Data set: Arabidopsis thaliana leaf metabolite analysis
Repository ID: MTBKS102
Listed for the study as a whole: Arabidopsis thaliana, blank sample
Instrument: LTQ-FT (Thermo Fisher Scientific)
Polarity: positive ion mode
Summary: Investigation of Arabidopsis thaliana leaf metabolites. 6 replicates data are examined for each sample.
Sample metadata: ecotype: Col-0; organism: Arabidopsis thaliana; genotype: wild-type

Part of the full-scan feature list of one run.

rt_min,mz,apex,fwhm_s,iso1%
22.35,376.039,9.7e4,6,-
22.44,376.039,9.2e4,6,-
22.56,235.181,1.4e5,4,-
22.72,235.181,1.6e5,44,-
22.76,235.181,1.5e5,4,-
23.10,1123.678,4.1e5,643,-
23.11,308.001,7.7e4,31,21
23.16,376.039,7.7e4,5,-
23.20,235.181,1.6e5,34,15
23.28,1101.696,1.7e5,364,-
23.28,817.172,8.1e4,11,-
23.28,1103.703,4.3e4,39,-
23.29,369.111,2.1e5,14,-
23.29,466.095,1.1e5,15,-
23.29,1118.723,8.0e4,136,-
23.29,528.042,5.1e4,18,-
23.35,952.103,4.8e4,15,38
23.37,235.181,1.5e5,5,16
23.38,309.998,6.6e4,46,-
23.55,376.039,8.6e4,5,-
23.57,235.181,1.7e5,14,13
23.57,378.035,9.4e4,171,-
23.69,235.181,1.4e5,4,20
23.75,235.181,1.6e5,12,19
23.83,595.166,7.6e4,7,29
23.83,887.281,4.1e4,5,-
23.84,741.223,6.2e5,7,35
23.84,235.181,1.7e5,12,-
23.84,763.206,6.5e4,7,35
24.02,235.181,1.7e5,16,-
24.10,309.998,7.0e4,19,-
24.22,308.001,5.5e4,5,-
24.25,309.999,5.0e4,4,-
24.40,1125.684,1.1e5,276,-
24.44,235.181,1.4e5,4,-
24.47,235.181,1.6e5,16,-
24.47,308.002,4.2e4,5,-
24.50,309.998,6.4e4,14,17
24.54,700.281,6.6e4,7,31
24.68,235.181,1.6e5,17,18
